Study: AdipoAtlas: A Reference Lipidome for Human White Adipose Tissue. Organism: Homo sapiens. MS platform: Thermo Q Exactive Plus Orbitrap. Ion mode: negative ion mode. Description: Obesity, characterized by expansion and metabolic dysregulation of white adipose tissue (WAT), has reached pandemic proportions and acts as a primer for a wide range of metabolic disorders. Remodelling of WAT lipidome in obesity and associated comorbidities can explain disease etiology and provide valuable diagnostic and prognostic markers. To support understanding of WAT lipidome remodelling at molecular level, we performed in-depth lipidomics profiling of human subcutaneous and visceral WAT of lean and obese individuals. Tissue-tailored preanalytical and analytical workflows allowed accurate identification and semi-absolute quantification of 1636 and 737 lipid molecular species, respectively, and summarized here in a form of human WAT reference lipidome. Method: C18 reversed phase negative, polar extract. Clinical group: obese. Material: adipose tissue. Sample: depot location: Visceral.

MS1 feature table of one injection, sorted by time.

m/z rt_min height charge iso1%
707.594 19.93 3.7e5 1 52
816.612 19.93 2.7e5 1 45
1152.762 19.93 2.5e5 1 50
796.547 19.93 2.4e5 - -
100.905 19.93 2.0e5 - -
758.591 19.93 1.6e5 1 53
911.647 19.93 1.5e5 - -
778.576 19.93 1.5e5 1 46
1084.712 19.93 1.1e5 - -
644.596 19.93 7.6e4 1 54
979.634 19.93 7.0e4 1 58
1220.749 19.93 6.5e4 1 60
717.604 19.93 5.9e4 1 26
884.600 19.93 5.2e4 1 46
804.579 19.95 8.2e4 1 66
134.865 19.95 1.1e6 - -
734.630 19.95 4.6e4 - -
716.600 19.99 1.1e5 - -
912.650 19.99 6.9e4 - -
160.976 20.03 1.3e5 - -
754.575 20.03 5.4e4 1 59
172.958 20.04 8.9e4 - -
628.544 20.05 1.5e5 1 46
156.012 20.08 9.2e4 - -
160.976 20.09 1.1e5 - -
990.709 20.12 1.5e5 1 64
798.655 20.12 8.2e4 - -
915.634 20.13 5.8e4 - -
793.615 20.13 5.2e4 - -
655.563 20.14 1.6e5 - -
859.681 20.14 8.4e5 - -
926.666 20.14 5.3e5 - -
847.646 20.14 1.0e5 - -
618.580 20.14 5.7e4 - -
102.854 20.14 4.3e4 - -
988.636 20.14 4.2e4 - -
818.628 20.15 1.0e5 1 52
700.528 20.15 7.8e4 - -
797.651 20.17 1.6e5 - -
690.586 20.18 5.3e4 - -
922.660 20.18 4.4e4 - -
925.662 20.19 9.6e5 - -
993.650 20.19 3.6e5 1 57
654.560 20.19 3.6e5 - -
750.544 20.19 1.7e5 1 42
860.684 20.19 1.7e5 - -
927.669 20.19 1.7e5 1 18
1061.637 20.19 1.4e5 1 60
968.711 20.19 1.1e5 1 57
656.555 20.19 1.0e5 1 52
732.576 20.19 8.2e4 1 56
648.593 20.19 7.1e4 1 44
987.633 20.19 6.7e4 - -
682.583 20.19 5.3e4 - -
1055.620 20.19 5.1e4 - -
918.695 20.19 4.1e4 1 82
134.865 20.20 9.1e5 - -
854.672 20.20 3.4e5 1 55
792.612 20.20 9.9e4 - -
1129.624 20.20 6.9e4 1 56
848.649 20.20 5.8e4 - -
146.961 20.23 1.9e5 - -
178.978 20.25 1.7e5 - -
134.865 20.26 9.3e5 - -
637.598 20.27 7.3e4 1 22
636.594 20.32 1.9e5 - -
710.630 20.33 1.1e5 1 49
889.618 20.33 6.0e4 - -
158.978 20.34 8.8e5 - -
899.647 20.35 8.2e5 1 51
967.634 20.35 3.1e5 1 51
160.976 20.35 1.3e5 - -
771.635 20.35 1.2e5 - -
692.621 20.35 6.6e4 - -
961.617 20.35 5.5e4 1 56
662.609 20.35 5.4e4 1 43
1029.605 20.35 4.5e4 - -
115.021 20.36 8.4e4 - -
726.544 20.38 7.5e4 1 45
680.610 20.38 4.4e4 - -
822.634 20.39 5.1e4 - -
772.586 20.39 4.8e4 - -
160.976 20.39 1.2e5 - -
772.639 20.39 6.1e4 1 39
901.653 20.41 1.2e5 - -
828.657 20.42 4.8e5 1 50
678.604 20.42 4.4e5 1 44
1035.621 20.42 1.3e5 - -
871.691 20.42 1.2e5 1 65
821.631 20.42 8.6e4 - -
860.638 20.42 5.8e4 1 68
668.575 20.42 5.0e4 - -
896.644 20.43 8.2e4 1 54
1166.777 20.43 5.3e4 - -
704.620 20.46 1.8e5 1 52
640.588 20.46 5.7e4 1 45
134.866 20.48 3.4e5 - -
1103.609 20.49 6.7e4 1 60
969.640 20.49 5.2e4 1 25
239.060 20.50 5.7e4 - -
